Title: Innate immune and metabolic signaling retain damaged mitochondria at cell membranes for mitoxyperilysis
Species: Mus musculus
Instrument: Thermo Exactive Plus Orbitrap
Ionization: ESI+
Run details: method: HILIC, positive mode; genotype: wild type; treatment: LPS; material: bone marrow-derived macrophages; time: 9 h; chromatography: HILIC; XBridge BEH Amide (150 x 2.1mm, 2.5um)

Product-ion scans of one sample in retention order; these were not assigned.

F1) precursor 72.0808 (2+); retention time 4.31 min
72.0808 -> I=999
55.0546 -> I=19
57.0576 -> I=8

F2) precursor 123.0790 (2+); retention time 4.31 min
82.0525 -> I=999
123.0800 -> I=95
81.0699 -> I=16

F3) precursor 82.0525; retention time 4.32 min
82.0525 -> I=999
55.0375 -> I=730
54.0341 -> I=153
67.0292 -> I=71

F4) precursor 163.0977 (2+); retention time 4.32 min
54.0342 -> I=999
81.0447 -> I=776
122.0712 -> I=633
163.0978 -> I=297
57.0702 -> I=209
89.0597 -> I=180
55.0545 -> I=66
140.0818 -> I=63
136.0869 -> I=57
107.0491 -> I=46
135.0805 -> I=45
121.1011 -> I=40
107.0703 -> I=39
101.0960 -> I=37
82.0525 -> I=36
91.6235 -> I=23
123.0793 -> I=20
83.0855 -> I=18

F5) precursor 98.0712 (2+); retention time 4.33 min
98.0713 -> I=999
81.0447 -> I=696
70.0652 -> I=411
57.0450 -> I=243
56.0498 -> I=190
54.0342 -> I=184
81.0699 -> I=75
69.0574 -> I=52
56.0372 -> I=44
55.0545 -> I=41
57.0212 -> I=40
79.0542 -> I=38
71.0604 -> I=36
68.0495 -> I=15
71.0856 -> I=11
83.0730 -> I=8

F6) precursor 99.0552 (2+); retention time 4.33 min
99.0553 -> I=999
58.0290 -> I=356
72.0444 -> I=215
57.0450 -> I=212
82.0481 -> I=149
71.0685 -> I=133
56.0498 -> I=111
81.0699 -> I=89
70.0652 -> I=69
71.0492 -> I=69
58.0528 -> I=54
71.0604 -> I=54
82.0652 -> I=47
57.0531 -> I=39
79.0542 -> I=37
58.0654 -> I=37
57.0576 -> I=34
82.0732 -> I=31

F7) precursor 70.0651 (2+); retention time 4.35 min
70.0652 -> I=999
68.0495 -> I=64
55.0420 -> I=47
53.0389 -> I=6

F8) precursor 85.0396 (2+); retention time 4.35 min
85.0396 -> I=999
67.0544 -> I=8

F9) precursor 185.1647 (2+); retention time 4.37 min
72.0808 -> I=999
141.1386 -> I=655
114.0914 -> I=531
185.1649 -> I=338
168.1383 -> I=196
98.0964 -> I=189
142.1227 -> I=184
70.0652 -> I=163
58.0654 -> I=91
112.0995 -> I=86
96.0807 -> I=56
126.1278 -> I=56
124.1122 -> I=44
97.0760 -> I=35
140.1071 -> I=34
125.1073 -> I=27
86.0964 -> I=26
100.1120 -> I=25

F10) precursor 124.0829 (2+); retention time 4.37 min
83.0603 -> I=999
81.0699 -> I=559
83.0560 -> I=341
83.0239 -> I=323
96.0808 -> I=280
79.0542 -> I=201
95.0728 -> I=182
82.0525 -> I=181

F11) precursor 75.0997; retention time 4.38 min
75.0998 -> I=999
75.0553 -> I=9

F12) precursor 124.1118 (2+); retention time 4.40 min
124.1121 -> I=999
83.0603 -> I=460
83.0559 -> I=213
81.0699 -> I=163
79.0542 -> I=109
82.0525 -> I=94
96.0807 -> I=78

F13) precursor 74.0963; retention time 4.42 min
74.0964 -> I=999

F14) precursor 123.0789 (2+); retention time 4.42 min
82.0525 -> I=999
123.0803 -> I=311
81.0699 -> I=31

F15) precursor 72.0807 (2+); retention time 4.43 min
72.0808 -> I=999
55.0545 -> I=20
57.0576 -> I=8

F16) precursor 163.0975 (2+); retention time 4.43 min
54.0342 -> I=999
81.0448 -> I=749
122.0713 -> I=570
163.0979 -> I=258
57.0702 -> I=129
89.0597 -> I=119
55.0546 -> I=50
82.0526 -> I=42
123.0791 -> I=41
140.0819 -> I=35
136.0869 -> I=31
101.0961 -> I=31
107.0491 -> I=29
107.0704 -> I=27
107.0854 -> I=26
135.0806 -> I=20
83.0855 -> I=19
91.6223 -> I=12

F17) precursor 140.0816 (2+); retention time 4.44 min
58.0290 -> I=999
99.0553 -> I=409
98.0712 -> I=370
140.0819 -> I=336
122.0713 -> I=190
98.0793 -> I=88
112.0950 -> I=82
99.0997 -> I=81
98.0964 -> I=68
57.0450 -> I=61
97.0760 -> I=59
96.0807 -> I=42
81.0209 -> I=34
111.0917 -> I=31
70.0652 -> I=31
69.0336 -> I=29
97.0841 -> I=26
72.0808 -> I=23

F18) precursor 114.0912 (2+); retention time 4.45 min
114.0914 -> I=999
72.0808 -> I=874
86.0600 -> I=288
70.0652 -> I=259
58.0654 -> I=175
97.0841 -> I=146
86.0964 -> I=95
71.0685 -> I=93
96.0807 -> I=67
55.0545 -> I=50
74.0475 -> I=32
97.0648 -> I=22
69.0700 -> I=22
81.0573 -> I=21
79.0542 -> I=16
71.0492 -> I=15
68.0496 -> I=14
56.0498 -> I=11

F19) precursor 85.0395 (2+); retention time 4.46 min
85.0396 -> I=999
85.0760 -> I=13

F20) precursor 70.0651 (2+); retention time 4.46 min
70.0652 -> I=999
68.0496 -> I=63
55.0420 -> I=47
53.0389 -> I=7

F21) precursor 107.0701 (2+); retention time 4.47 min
66.0340 -> I=999
89.0597 -> I=365
91.0542 -> I=291
79.0542 -> I=113
105.0700 -> I=98
119.0604 -> I=93
109.0648 -> I=49
80.0494 -> I=29
63.0442 -> I=23
56.0498 -> I=16
92.0619 -> I=14
79.4093 -> I=12
63.6909 -> I=12
65.2429 -> I=11
80.7747 -> I=11
75.5322 -> I=11
82.5210 -> I=10
67.4788 -> I=10

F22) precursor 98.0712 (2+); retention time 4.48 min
98.0712 -> I=999
70.0652 -> I=693
81.0447 -> I=641
56.0498 -> I=316
57.0450 -> I=223
54.0342 -> I=178
81.0699 -> I=132
69.0574 -> I=83
55.0545 -> I=71
79.0542 -> I=60
57.0212 -> I=30
71.0604 -> I=30
68.0495 -> I=23
71.0855 -> I=21
53.0389 -> I=14
83.0729 -> I=13

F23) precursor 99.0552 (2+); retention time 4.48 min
99.0553 -> I=999
58.0290 -> I=467
72.0444 -> I=307
57.0450 -> I=275
82.0480 -> I=153
71.0686 -> I=146
56.0498 -> I=115
58.0654 -> I=55
70.0652 -> I=52
82.0651 -> I=51
81.0699 -> I=49
57.0531 -> I=43
71.0491 -> I=43
79.0542 -> I=38
67.0543 -> I=37
82.0732 -> I=36
57.0575 -> I=36
58.0528 -> I=34

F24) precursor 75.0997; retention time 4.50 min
75.0998 -> I=999
58.0290 -> I=7

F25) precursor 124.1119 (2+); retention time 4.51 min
124.1120 -> I=999
83.0603 -> I=822
83.0560 -> I=388
82.0524 -> I=242
83.0238 -> I=229
73.8107 -> I=147
96.0807 -> I=117
81.0698 -> I=100

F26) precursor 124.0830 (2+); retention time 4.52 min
124.0869 -> I=999
83.0603 -> I=47
81.0699 -> I=20
83.0239 -> I=20
91.6231 -> I=18
83.0559 -> I=16
79.0542 -> I=15
96.0807 -> I=13
82.0526 -> I=6
95.0729 -> I=6

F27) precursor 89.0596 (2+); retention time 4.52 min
89.0597 -> I=999
72.0808 -> I=232
72.0444 -> I=186
71.0685 -> I=122
58.0289 -> I=58
104.0638 -> I=31
104.8287 -> I=26
56.8226 -> I=24
90.6882 -> I=24
94.9301 -> I=23
73.7647 -> I=23
58.5001 -> I=22
58.7593 -> I=21
56.6483 -> I=20

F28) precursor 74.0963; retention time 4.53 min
74.0964 -> I=999

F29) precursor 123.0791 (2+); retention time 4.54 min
82.0525 -> I=999
123.0803 -> I=160
81.0699 -> I=10

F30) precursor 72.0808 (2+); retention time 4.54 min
72.0808 -> I=999
55.0546 -> I=19
57.0576 -> I=8

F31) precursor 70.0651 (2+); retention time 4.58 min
70.0652 -> I=999
68.0496 -> I=63
55.0420 -> I=48
54.0341 -> I=6
53.0389 -> I=5

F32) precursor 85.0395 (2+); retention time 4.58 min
85.0396 -> I=999
85.0760 -> I=16

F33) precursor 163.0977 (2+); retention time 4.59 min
54.0342 -> I=999
81.0447 -> I=705
122.0713 -> I=608
163.0979 -> I=261
57.0702 -> I=167
89.0597 -> I=144
55.0545 -> I=60
140.0818 -> I=47
121.1011 -> I=34
107.0855 -> I=34
101.0961 -> I=33
82.0525 -> I=22
107.0703 -> I=20
91.6236 -> I=17
145.1013 -> I=16
107.0490 -> I=15
136.0872 -> I=15
83.0854 -> I=13

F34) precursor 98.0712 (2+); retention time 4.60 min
98.0713 -> I=999
81.0447 -> I=702
70.0652 -> I=618
56.0498 -> I=298
57.0450 -> I=244
54.0342 -> I=181
81.0699 -> I=100
69.0574 -> I=90
55.0545 -> I=63
79.0542 -> I=52
57.0212 -> I=50
56.0372 -> I=40
71.0604 -> I=34
68.0496 -> I=24
71.0856 -> I=18
83.0730 -> I=17

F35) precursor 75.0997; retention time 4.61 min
75.0998 -> I=999
58.0290 -> I=8

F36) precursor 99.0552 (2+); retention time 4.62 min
99.0553 -> I=999
58.0290 -> I=383
72.0444 -> I=256
57.0450 -> I=202
56.0498 -> I=131
71.0685 -> I=120
82.0481 -> I=116
82.0650 -> I=81
81.0698 -> I=73
70.0652 -> I=70
71.0605 -> I=63
57.0531 -> I=58
58.0654 -> I=50
58.0528 -> I=41
57.0575 -> I=38
71.0491 -> I=34
82.0732 -> I=32
79.0540 -> I=27

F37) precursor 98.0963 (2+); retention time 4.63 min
98.0964 -> I=999
81.0447 -> I=454
70.0652 -> I=299
57.0450 -> I=162
56.0498 -> I=140
54.0342 -> I=113
81.0699 -> I=51
56.0372 -> I=36
57.0212 -> I=36
69.0574 -> I=35
79.0542 -> I=32
55.0546 -> I=28
71.0604 -> I=22
71.0855 -> I=12
68.0495 -> I=9
83.0729 -> I=6

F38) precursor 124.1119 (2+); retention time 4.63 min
124.1121 -> I=999
83.0603 -> I=228
81.0699 -> I=186
83.0559 -> I=126
96.0807 -> I=101
83.0240 -> I=97
79.0542 -> I=73
82.0525 -> I=68
95.0728 -> I=42
82.0652 -> I=41
94.0650 -> I=38
68.0495 -> I=36
122.0963 -> I=34
56.0497 -> I=34
107.0856 -> I=31

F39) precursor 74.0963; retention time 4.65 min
74.0964 -> I=999

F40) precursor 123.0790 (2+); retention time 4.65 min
82.0525 -> I=999
123.0799 -> I=86

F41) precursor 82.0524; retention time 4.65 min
82.0524 -> I=999
55.0375 -> I=950
54.0341 -> I=561

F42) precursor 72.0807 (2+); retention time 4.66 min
72.0808 -> I=999
55.0545 -> I=20
57.0576 -> I=7

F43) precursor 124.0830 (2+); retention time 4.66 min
124.0870 -> I=999
83.0604 -> I=47
83.0560 -> I=24
83.0239 -> I=14
81.0698 -> I=12
82.0525 -> I=11
79.0542 -> I=11
96.0808 -> I=9
73.8114 -> I=7
68.0495 -> I=7

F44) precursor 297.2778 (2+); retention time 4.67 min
69.0699 -> I=999
83.0855 -> I=830
97.1012 -> I=779
57.0702 -> I=676
135.1168 -> I=643
95.0855 -> I=627
81.0699 -> I=585
121.1011 -> I=576
71.0856 -> I=500
59.0494 -> I=499
107.0855 -> I=419
109.1012 -> I=380
149.1325 -> I=374
111.1168 -> I=363
55.0545 -> I=317
97.0648 -> I=308
85.1011 -> I=304
93.0699 -> I=300

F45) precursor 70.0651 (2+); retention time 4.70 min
70.0652 -> I=999
68.0496 -> I=58
55.0420 -> I=52
53.0389 -> I=7

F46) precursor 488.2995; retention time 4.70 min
74.0964 -> I=999

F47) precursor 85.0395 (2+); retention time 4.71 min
85.0396 -> I=999
68.0495 -> I=13
96.5643 -> I=6
53.7484 -> I=6
54.0871 -> I=5

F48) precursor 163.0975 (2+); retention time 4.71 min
54.0342 -> I=999
81.0447 -> I=718
122.0712 -> I=607
163.0978 -> I=265
57.0701 -> I=108
89.0597 -> I=86
55.0545 -> I=48
140.0816 -> I=47
82.0525 -> I=43
136.0870 -> I=30
101.0961 -> I=26
123.0792 -> I=24
107.0701 -> I=13
83.0853 -> I=11
95.0603 -> I=10

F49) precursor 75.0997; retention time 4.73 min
75.0998 -> I=999
75.0553 -> I=10

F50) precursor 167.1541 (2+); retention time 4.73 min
125.0822 -> I=999
167.1542 -> I=686
122.0964 -> I=258
150.1277 -> I=245
124.1121 -> I=200
96.0807 -> I=185
125.1073 -> I=118
72.0808 -> I=85
70.0652 -> I=65
98.0964 -> I=59
112.1120 -> I=29
81.0698 -> I=28
135.1042 -> I=26
139.1230 -> I=24
126.1276 -> I=20
94.0650 -> I=15
138.1150 -> I=14
105.0698 -> I=13

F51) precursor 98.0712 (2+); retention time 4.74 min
98.0713 -> I=999
81.0447 -> I=620
70.0652 -> I=553
56.0498 -> I=256
57.0450 -> I=222
54.0342 -> I=167
81.0699 -> I=95
69.0574 -> I=79
55.0545 -> I=65
57.0212 -> I=50
79.0542 -> I=49
56.0372 -> I=46
71.0604 -> I=35
68.0495 -> I=21
71.0856 -> I=14
83.0729 -> I=12

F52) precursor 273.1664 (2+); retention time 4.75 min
273.1668 -> I=999
57.0702 -> I=8

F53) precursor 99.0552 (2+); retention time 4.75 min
99.0552 -> I=999
58.0290 -> I=418
57.0450 -> I=226
72.0444 -> I=193
82.0480 -> I=140
56.0498 -> I=108
71.0685 -> I=108
70.0652 -> I=64
81.0699 -> I=55
58.0654 -> I=54
57.0531 -> I=48
82.0650 -> I=46
71.0604 -> I=42
58.0528 -> I=35
71.0491 -> I=32
82.0732 -> I=27
55.0375 -> I=16
79.0542 -> I=14

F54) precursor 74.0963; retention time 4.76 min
74.0964 -> I=999

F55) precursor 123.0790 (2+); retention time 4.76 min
82.0525 -> I=999
123.0800 -> I=87

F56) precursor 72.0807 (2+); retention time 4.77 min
72.0808 -> I=999
55.0546 -> I=19
57.0576 -> I=6

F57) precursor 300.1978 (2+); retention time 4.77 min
143.0941 -> I=999
216.1229 -> I=545
123.1168 -> I=404
202.1074 -> I=382
245.1493 -> I=240
85.0648 -> I=228
57.0702 -> I=215
193.1386 -> I=211
250.1540 -> I=207
159.0652 -> I=180
81.0699 -> I=149
227.1389 -> I=114
184.1333 -> I=98
459.2697 -> I=97
115.0390 -> I=87
143.5959 -> I=86
165.1072 -> I=84
123.0784 -> I=82

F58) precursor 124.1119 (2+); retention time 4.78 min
124.1121 -> I=999
83.0603 -> I=599
83.0559 -> I=253
81.0699 -> I=191
82.0525 -> I=188
83.0240 -> I=142
96.0808 -> I=124
79.0542 -> I=90

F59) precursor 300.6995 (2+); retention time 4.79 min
143.0941 -> I=999
216.1228 -> I=554
123.1168 -> I=421
202.1073 -> I=389
245.1492 -> I=276
85.0648 -> I=275
143.5958 -> I=270
57.0702 -> I=243
159.0652 -> I=220
193.1385 -> I=194
250.1539 -> I=181
81.0699 -> I=164
227.1388 -> I=109
184.1332 -> I=101
115.0389 -> I=94
165.1071 -> I=92
250.6556 -> I=91
217.1264 -> I=91

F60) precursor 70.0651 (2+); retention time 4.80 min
70.0652 -> I=999
68.0496 -> I=62
55.0420 -> I=41
53.0390 -> I=9
54.0341 -> I=5

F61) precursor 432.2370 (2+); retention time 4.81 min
119.0856 -> I=999
135.0804 -> I=515
69.0336 -> I=115
107.0855 -> I=111
129.0546 -> I=61
133.0648 -> I=59
111.0441 -> I=43
74.0964 -> I=41
83.0491 -> I=35
85.0284 -> I=30
147.0650 -> I=23
134.0681 -> I=19
61.0286 -> I=17
57.0338 -> I=17
99.0440 -> I=16
91.0390 -> I=15
81.0335 -> I=15
87.0440 -> I=14

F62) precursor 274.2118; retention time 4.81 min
74.0964 -> I=999

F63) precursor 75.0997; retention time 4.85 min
75.0998 -> I=999
58.0290 -> I=6

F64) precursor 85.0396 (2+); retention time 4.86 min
85.0396 -> I=999
68.0495 -> I=6

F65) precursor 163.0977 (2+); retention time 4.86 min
54.0342 -> I=999
81.0447 -> I=677
122.0713 -> I=518
163.0978 -> I=259
57.0702 -> I=107
89.0596 -> I=85
140.0818 -> I=38
82.0525 -> I=36
136.0869 -> I=35
55.0545 -> I=34
123.0791 -> I=32
101.0961 -> I=18
95.0603 -> I=11

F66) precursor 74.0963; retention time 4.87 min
74.0964 -> I=999

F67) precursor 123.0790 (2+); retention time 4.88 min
82.0525 -> I=999
123.0800 -> I=110

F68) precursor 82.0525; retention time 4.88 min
82.0525 -> I=999
55.0375 -> I=703
54.0341 -> I=328
67.0291 -> I=69

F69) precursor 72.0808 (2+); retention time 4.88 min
72.0808 -> I=999
55.0545 -> I=19
55.0420 -> I=11

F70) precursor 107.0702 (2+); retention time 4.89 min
66.0340 -> I=999
89.0597 -> I=172
91.0542 -> I=80
79.0542 -> I=54
105.0699 -> I=34
119.0604 -> I=31
56.0498 -> I=24
80.0495 -> I=21
53.0026 -> I=15

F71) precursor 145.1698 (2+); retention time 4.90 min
100.1120 -> I=999
58.0654 -> I=566
121.9661 -> I=390
145.1699 -> I=173
72.0808 -> I=63
62.9292 -> I=62
101.1154 -> I=54
57.0702 -> I=41
89.0597 -> I=38
128.1433 -> I=20
103.9555 -> I=18
73.0842 -> I=11

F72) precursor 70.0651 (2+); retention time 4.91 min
70.0652 -> I=999
68.0496 -> I=55
55.0420 -> I=49
53.0389 -> I=8

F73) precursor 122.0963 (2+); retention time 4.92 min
122.0964 -> I=999
107.0728 -> I=10
54.0342 -> I=9
94.0652 -> I=7
81.0447 -> I=7
79.0542 -> I=7

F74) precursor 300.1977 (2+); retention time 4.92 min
102.0913 -> I=999
123.1168 -> I=588
193.1385 -> I=511
202.1074 -> I=469
216.1229 -> I=421
62.0602 -> I=211
81.0699 -> I=182
302.1956 -> I=178
159.0652 -> I=155
324.2164 -> I=126
193.6403 -> I=82
115.0390 -> I=75
99.0440 -> I=70
416.2272 -> I=68
84.0807 -> I=60
345.2381 -> I=56
128.1069 -> I=39
145.0495 -> I=36
